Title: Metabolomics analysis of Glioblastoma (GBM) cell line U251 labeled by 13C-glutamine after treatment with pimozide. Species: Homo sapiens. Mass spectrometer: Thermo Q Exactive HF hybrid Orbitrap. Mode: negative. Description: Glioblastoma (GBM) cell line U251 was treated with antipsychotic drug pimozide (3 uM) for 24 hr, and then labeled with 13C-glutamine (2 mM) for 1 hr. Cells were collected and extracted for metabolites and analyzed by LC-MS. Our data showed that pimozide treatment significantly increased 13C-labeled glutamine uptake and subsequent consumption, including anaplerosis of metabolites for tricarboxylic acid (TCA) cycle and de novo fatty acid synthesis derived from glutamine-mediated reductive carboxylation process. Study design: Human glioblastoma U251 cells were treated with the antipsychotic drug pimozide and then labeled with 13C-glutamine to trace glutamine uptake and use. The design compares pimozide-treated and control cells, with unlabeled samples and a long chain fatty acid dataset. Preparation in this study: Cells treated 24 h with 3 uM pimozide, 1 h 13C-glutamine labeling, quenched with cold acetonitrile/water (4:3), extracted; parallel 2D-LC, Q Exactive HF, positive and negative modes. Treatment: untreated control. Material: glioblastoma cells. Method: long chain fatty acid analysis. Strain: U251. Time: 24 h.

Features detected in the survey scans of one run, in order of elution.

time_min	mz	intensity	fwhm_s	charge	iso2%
14.47	191.014	5.9e4	9	-	-
14.47	257.140	5.9e4	4	-	-
14.47	243.124	5.8e4	5	-	-
14.47	215.093	2.0e5	4	-	-
14.47	398.213	1.3e5	3	1	-
14.47	245.103	1.3e5	4	-	-
14.47	335.221	1.1e5	3	-	-
14.47	385.188	9.5e4	4	-	-
14.47	436.977	9.0e4	11	-	-
14.47	255.026	8.6e4	13	-	-
14.47	239.093	7.5e4	5	-	-
14.47	239.129	7.3e4	11	-	-
14.47	213.150	7.3e4	9	-	-
14.47	349.237	7.2e4	3	-	-
14.47	287.033	6.6e4	11	-	-
14.47	199.098	6.6e4	6	-	-
14.47	313.221	6.5e4	2	-	-
14.47	419.034	6.0e4	13	-	-
14.47	223.134	5.7e4	5	-	-
14.47	301.130	5.6e4	5	-	-
14.47	409.404	5.4e4	1	-	-
14.47	320.999	5.6e4	42	-	-
14.48	283.119	5.7e4	4	-	-
14.48	315.145	6.3e4	4	-	-
14.48	440.285	2.0e5	5	-	-
14.48	419.302	1.2e5	3	1	-
14.48	433.316	9.6e4	3	-	-
14.49	671.418	2.1e5	3	1	13
14.49	734.414	9.0e4	2	1	-
14.49	429.175	1.1e5	2	-	-
14.49	707.394	7.5e4	2	1	41
14.49	411.252	1.1e5	3	1	-
14.50	397.237	1.7e5	3	1	-
14.50	409.333	8.6e4	6	-	-
14.50	323.260	8.4e4	3	-	-
14.51	634.411	9.9e4	7	-	-
14.51	403.307	7.2e4	3	-	-
14.52	432.339	8.8e4	3	-	-
14.52	736.479	7.2e4	7	-	-
14.52	428.326	2.8e5	3	-	-
14.52	431.336	1.5e5	3	-	-
14.52	722.462	1.3e5	7	1	-
14.53	429.329	2.8e5	3	-	-
14.53	430.333	1.8e5	3	-	-
14.55	607.422	3.3e5	3	1	9
14.55	329.270	2.0e5	4	-	-
14.55	557.337	1.1e5	8	-	-
14.55	590.408	5.8e4	3	1	-
14.56	585.366	1.2e5	3	1	20
14.56	390.301	7.4e4	3	-	-
14.58	361.237	5.6e4	3	-	-
14.58	373.297	3.4e5	3	1	-
14.58	359.281	1.6e5	3	1	-
14.58	347.221	1.0e5	3	-	-
14.58	351.291	1.0e5	3	1	-
14.58	291.233	9.4e4	3	1	-
14.58	351.254	8.2e4	3	1	-
14.58	247.207	7.9e4	6	-	-
14.58	571.349	7.7e4	3	1	-
14.58	564.345	2.3e5	3	1	8
14.60	453.323	7.7e4	3	-	-
14.61	439.307	1.1e5	3	-	-
14.61	453.359	1.0e5	3	1	-
14.62	601.364	5.9e4	6	-	-
14.62	325.275	5.7e4	7	-	-
14.62	327.254	1.5e5	5	1	-
14.63	283.228	1.7e5	3	1	-
14.64	268.237	1.6e5	3	-	-
14.64	781.997	3.1e5	3	1	11
14.64	774.965	8.1e4	3	-	-
14.65	353.217	3.3e5	11	-	-
14.66	354.219	7.2e4	9	-	-
14.67	447.334	1.8e5	5	1	-
14.67	552.331	5.9e4	9	-	-
14.67	433.315	1.8e5	3	1	-
14.68	224.029	2.6e5	3	-	-
14.68	441.370	6.9e4	3	1	-
14.68	262.976	6.6e4	16	-	-
14.68	497.095	5.5e4	2	1	59
14.68	225.025	1.5e5	3	-	-
14.69	735.532	1.0e5	3	1	-
14.69	282.244	9.3e4	3	1	-
14.70	653.407	1.2e5	3	-	-
14.70	455.386	6.3e4	4	-	-
14.70	471.333	8.3e4	4	-	-
14.71	654.412	6.2e4	3	-	-
14.72	356.281	1.5e5	3	1	-
14.72	635.545	1.5e5	2	1	-
14.73	645.391	5.8e4	5	-	-
14.73	371.281	7.2e4	3	-	-
14.73	786.534	1.0e5	41	-	-
14.73	287.114	5.9e4	3	-	-
14.73	241.071	5.5e4	2	-	-
14.73	269.249	9.7e4	8	-	-
14.73	396.198	8.2e4	3	-	-
14.73	403.198	7.8e4	6	-	-
14.73	789.551	6.3e4	31	-	-
14.73	213.077	5.8e4	4	-	-
14.74	725.390	3.1e5	4	1	-
14.74	417.278	2.1e5	2	1	40
14.74	438.201	1.3e5	2	-	-
14.74	340.211	1.1e5	1	-	-
14.74	760.518	1.0e5	41	-	-
14.74	361.188	7.0e4	2	-	-
14.74	416.285	2.4e5	9	-	-
14.74	250.995	7.5e4	62	-	-
14.74	317.248	1.6e5	2	-	-
14.74	391.207	1.0e5	2	-	-
14.74	413.201	2.2e5	2	-	-
14.74	305.024	1.4e5	9	-	-
14.74	788.548	1.2e5	103	-	-
14.74	262.095	1.0e5	1	-	-
14.74	319.002	8.8e4	102	-	-
14.74	585.511	6.2e4	1	-	-
14.74	248.581	1.3e5	3	-	-
14.74	461.349	6.5e4	2	-	-
14.74	339.242	6.2e4	1	-	-
14.74	420.242	5.7e4	1	-	-
14.75	293.177	2.3e5	6	-	-
14.75	267.009	1.5e5	4	-	-
14.75	212.658	1.5e5	1	-	-
14.75	442.326	1.4e5	2	-	-
14.75	307.257	1.2e5	3	-	-
14.75	317.005	1.1e5	6	-	-
14.75	610.392	6.0e4	2	-	-
14.75	341.307	2.1e5	3	-	-
14.75	366.302	1.6e5	2	-	-
14.75	273.135	1.4e5	6	-	-
14.75	329.160	7.5e4	6	-	-
14.75	373.236	5.5e4	1	-	-
14.75	260.248	5.8e4	2	-	-
14.75	675.586	5.8e4	3	-	-
14.76	477.359	3.0e5	3	1	-
14.76	463.344	2.3e5	2	-	-
14.76	616.462	1.4e5	2	-	-
14.76	331.141	9.2e4	3	-	-
14.76	252.996	5.9e4	2	-	-
14.76	287.114	5.8e4	1	-	-
14.76	421.332	1.7e5	2	-	-
14.76	406.226	7.3e4	3	-	-
14.76	629.414	7.3e4	4	-	-
14.76	424.307	7.2e4	2	-	-
14.76	243.087	5.6e4	4	-	-
14.76	325.184	3.1e5	3	-	-
14.76	315.254	2.5e5	4	-	-
14.76	261.253	1.5e5	3	-	-
14.76	419.215	1.3e5	1	-	-
14.76	265.147	1.0e5	4	-	-
14.76	375.164	6.2e4	4	-	-
14.76	353.163	3.3e5	4	-	-
14.76	381.247	2.4e5	3	-	-
14.76	317.125	7.9e4	15	-	-
14.76	211.098	7.0e4	3	-	-
14.77	298.239	3.7e5	3	-	-
14.77	311.169	2.1e5	2	-	-
14.77	367.231	1.6e5	2	-	-
14.77	431.195	1.6e5	7	-	-
14.77	399.165	1.5e5	3	-	-
14.77	309.172	9.1e4	5	-	-
14.77	349.274	7.8e4	4	-	-
14.77	249.018	7.5e4	4	-	-
14.77	291.210	2.0e5	3	-	-
14.77	185.007	8.9e4	3	-	-
14.77	320.221	7.3e4	4	-	-
14.77	387.253	6.7e4	2	-	-
14.77	615.460	3.1e5	4	-	-
14.77	561.490	1.8e5	2	-	-
14.77	245.103	1.8e5	2	-	-
14.77	339.200	1.8e5	2	-	-
14.77	267.233	1.7e5	3	-	-
14.77	601.443	1.6e5	1	-	-
14.77	375.133	9.9e4	4	-	-
14.77	231.087	9.5e4	4	-	-
14.77	216.854	9.0e4	2	-	-
14.77	373.187	7.8e4	2	-	-
14.78	535.463	1.8e5	3	-	-
14.78	345.156	1.4e5	3	-	-
14.78	315.145	1.4e5	3	-	-
14.78	212.654	1.3e5	1	-	-
14.78	487.225	8.1e4	5	-	-
14.78	289.130	6.8e4	2	-	-
14.78	202.996	6.7e4	5	-	-
14.78	240.061	5.8e4	2	-	-
14.78	359.170	7.0e4	2	-	-
14.78	507.367	6.7e4	2	-	-
14.78	297.243	6.4e4	2	-	-
14.78	419.240	3.4e5	5	-	-
14.78	461.362	1.4e5	1	-	-
14.78	242.176	7.3e4	1	-	-
14.78	389.181	6.8e4	2	-	-
14.79	506.362	2.2e5	3	-	-
14.79	313.239	1.9e5	2	-	-
14.79	376.130	1.7e5	2	-	-
14.79	616.462	1.4e5	2	-	-
14.79	585.510	6.6e4	1	-	-
14.79	315.027	5.6e4	11	-	-
14.79	471.332	7.0e4	1	-	-
14.79	406.226	6.0e4	2	-	-
14.79	447.223	6.0e4	2	-	-
14.79	627.415	2.0e5	5	-	-
14.79	321.242	1.8e5	3	-	-
14.79	387.029	1.4e5	11	-	-
14.79	273.098	1.2e5	5	-	-
14.79	331.023	5.9e4	1	-	-
14.79	201.077	1.3e5	9	-	-
14.79	241.109	1.0e5	6	-	-
14.79	400.157	6.2e4	2	-	-
14.80	284.999	1.3e5	11	-	-
14.80	727.448	1.2e5	1	-	-
14.80	737.390	1.2e5	5	-	-
14.80	351.221	9.4e4	1	-	-
14.80	340.210	1.3e5	3	-	-
14.80	524.300	6.5e4	2	-	-
14.80	315.145	7.0e4	2	-	-
14.80	499.215	5.7e4	4	-	-
14.81	278.185	7.4e4	10	-	-
14.81	253.084	7.4e4	23	-	-
14.81	283.002	7.0e4	22	-	-
14.81	239.129	9.3e4	10	-	-
14.81	213.150	7.7e4	10	-	-
14.81	305.005	6.5e4	25	-	-
14.81	279.008	6.4e4	23	-	-
14.81	434.981	6.3e4	6	-	-
14.81	185.082	5.5e4	10	-	-
14.81	317.161	5.4e4	8	-	-
14.81	347.172	8.1e4	11	-	-
14.81	250.996	6.8e4	22	-	-
14.81	784.999	6.4e4	1	-	-
14.81	368.998	6.3e4	22	-	-
14.81	188.999	6.0e4	22	-	-
14.81	383.015	6.0e4	1	-	-
14.81	239.092	5.7e4	9	-	-
14.81	455.014	6.8e4	23	-	-
14.81	326.989	5.5e4	22	-	-
14.81	192.990	5.4e4	20	-	-
14.82	287.033	6.9e4	13	-	-
14.82	229.010	6.0e4	22	-	-
14.82	287.014	5.9e4	23	-	-
14.82	191.014	5.6e4	11	-	-
14.82	274.996	6.7e4	82	-	-
14.82	423.007	6.6e4	24	-	-
14.83	236.999	5.6e4	12	-	-
14.85	485.348	9.6e4	4	1	-
14.85	492.310	1.5e5	7	-	-
14.86	598.551	9.7e4	5	-	-
14.86	270.207	8.8e4	3	-	-
14.87	396.349	5.8e4	3	-	-
14.87	377.283	1.7e5	4	-	-
14.88	597.547	2.3e5	5	-	-
14.88	467.229	1.5e5	7	-	-
14.88	451.308	5.9e4	3	-	-
14.88	379.281	5.4e4	5	-	-
14.88	441.232	1.7e5	4	1	-
14.88	429.175	1.3e5	3	1	-
14.88	411.252	1.1e5	3	1	-
14.89	397.236	1.5e5	3	-	-
14.89	429.322	7.2e4	3	-	-
14.89	468.230	5.8e4	6	-	-
14.89	701.028	5.5e4	3	-	-
14.89	415.307	1.1e5	4	-	-
14.89	283.265	7.7e4	19	-	-
14.89	348.230	6.9e4	5	-	-
14.89	402.301	1.7e5	3	1	-
14.89	424.229	8.3e4	4	1	-
14.90	698.393	1.9e5	2	1	-
14.90	347.227	2.9e5	5	-	-
14.90	325.275	6.3e4	5	-	-
14.90	402.331	2.7e5	5	1	-
14.90	278.153	9.8e4	3	-	-
14.90	384.312	6.1e4	3	-	-
14.90	657.429	1.3e5	3	-	-
14.90	431.300	6.6e4	3	-	-
14.91	396.251	3.1e5	6	-	-
14.91	196.026	1.7e5	7	-	-
14.91	715.443	7.1e4	3	1	-
14.91	199.134	6.3e4	3	-	-
14.91	691.401	3.5e5	2	1	41
14.91	467.375	8.9e4	3	-	-
14.91	718.420	2.3e5	2	1	15
14.91	701.430	2.1e5	2	1	-
14.91	299.260	1.6e5	3	1	-
14.91	234.975	7.2e4	18	-	-
14.91	419.035	5.9e4	17	-	-
14.91	610.190	6.0e4	2	-	-
14.92	738.495	5.9e4	3	1	-
14.92	327.291	6.0e4	3	-	-
14.93	358.995	9.2e4	25	-	-
14.95	355.286	3.1e5	5	1	-
14.96	485.349	7.3e4	3	-	-
14.97	293.249	3.5e5	3	1	4
14.99	368.318	8.5e4	3	1	-
15.00	536.372	9.6e4	3	1	-
15.00	491.338	7.3e4	3	1	-
15.00	477.323	1.2e5	3	1	-
15.04	624.426	5.7e4	3	1	-
15.04	491.292	5.6e4	3	1	-
15.05	439.322	5.9e4	3	-	-
15.06	393.279	7.7e4	3	-	-
15.06	485.349	2.3e5	3	1	-
15.06	375.293	8.2e4	3	1	-
15.07	317.249	1.9e5	3	-	-
15.07	663.559	6.4e4	2	1	-
15.08	351.291	1.4e5	3	1	-
15.09	388.255	1.3e5	3	1	-
15.09	445.167	7.9e4	3	-	-
15.09	351.254	2.7e5	3	1	-
15.09	633.488	2.0e5	2	1	14
15.09	455.240	1.3e5	3	-	-
15.09	390.227	8.6e4	3	-	-
15.09	441.223	8.6e4	3	-	-
15.09	469.256	5.6e4	3	-	-
15.09	341.225	6.7e4	3	1	19
15.09	405.175	2.4e5	3	1	-
15.09	645.548	2.1e5	3	1	-
15.10	309.262	1.0e5	3	1	-
15.11	383.319	1.9e5	3	-	-
15.11	578.347	1.1e5	24	-	-
15.11	479.337	5.6e4	3	-	-
15.11	448.995	5.8e4	21	-	-
15.11	382.296	9.8e4	5	-	-
15.12	609.487	8.5e4	2	1	-
15.12	211.001	7.2e4	22	-	-
15.12	588.507	6.5e4	2	-	-
15.13	375.268	2.2e5	6	1	32
15.14	411.348	2.5e5	4	1	-
15.14	454.326	7.2e4	3	-	-
15.14	467.338	1.7e5	3	1	-
15.14	465.212	7.9e4	4	-	-
15.14	356.998	5.7e4	21	-	-
15.14	271.020	5.4e4	85	-	-
15.14	365.254	3.2e5	3	-	-
15.14	335.226	2.6e5	7	-	-
15.14	437.025	7.4e4	25	-	-
15.14	761.524	6.2e4	20	-	-
15.15	689.573	6.0e4	2	1	-
15.15	366.255	7.9e4	2	-	-
15.15	294.252	9.0e4	3	-	-
15.15	272.998	6.0e4	81	-	-
15.16	450.995	7.6e4	21	-	-
15.16	212.998	6.2e4	5	-	-
15.16	300.992	6.3e4	84	-	-
15.16	383.259	2.1e5	3	1	-
15.16	194.989	9.7e4	24	-	-
15.16	339.203	8.6e4	5	-	-
15.16	457.210	8.0e4	7	-	-
15.16	361.011	6.6e4	8	-	-
15.17	341.270	7.6e4	2	-	-
15.17	789.551	6.9e4	21	-	-
15.17	426.173	6.4e4	1	-	-
15.17	680.451	6.8e4	3	1	-
15.17	353.005	6.0e4	1	-	-
15.17	647.430	1.6e5	3	1	-
15.17	319.039	7.2e4	25	-	-
15.18	351.009	9.9e4	24	-	-
15.18	377.237	7.4e4	3	-	-
15.18	313.011	5.4e4	10	-	-
15.18	667.491	1.8e5	4	1	-
15.18	366.227	1.4e5	4	-	-
15.18	419.032	7.2e4	8	-	-
15.18	317.226	2.5e5	3	1	37
15.18	445.254	1.8e5	5	-	-
15.18	400.148	1.5e5	3	1	33
15.18	379.180	1.3e5	2	-	-
15.18	537.488	1.2e5	5	-	-
15.18	212.656	8.9e4	1	-	-
15.18	353.197	8.3e4	2	-	-
15.19	324.255	3.3e5	4	1	-
15.19	646.428	2.7e5	3	-	-
15.19	287.269	2.2e5	4	-	-
15.19	293.176	1.4e5	10	-	-
15.19	687.484	1.3e5	16	-	-
15.19	653.473	1.2e5	3	-	-
15.19	245.103	1.1e5	6	-	-
15.19	309.171	9.9e4	2	-	-
15.19	307.002	9.0e4	82	-	-
15.19	735.471	8.7e4	2	-	-
15.19	347.258	7.7e4	2	-	-
15.19	241.011	1.9e5	55	-	-
15.19	788.549	1.4e5	83	-	-
15.19	562.388	2.9e5	3	-	-
15.19	341.005	1.5e5	166	-	-
15.19	760.516	1.1e5	82	-	-
15.19	489.277	1.1e5	4	-	-
15.19	439.379	1.1e5	5	-	-
15.19	335.015	7.1e4	14	-	-
15.19	714.502	1.8e5	5	-	-
15.19	257.103	1.0e5	12	-	-
15.19	421.167	7.7e4	6	-	-
15.19	561.380	9.5e4	2	-	-
15.19	333.018	8.5e4	54	-	-
15.19	543.281	8.3e4	1	-	-
15.20	273.017	1.6e5	56	-	-
15.20	679.447	9.3e4	3	-	-
15.20	331.021	6.7e4	4	-	-
15.20	289.011	9.4e4	26	-	-
15.20	273.134	9.2e4	10	-	-
15.20	303.008	7.6e4	32	-	-
15.20	368.999	7.2e4	2	-	-
15.20	375.167	7.2e4	1	-	-
15.20	259.001	2.2e5	166	-	-
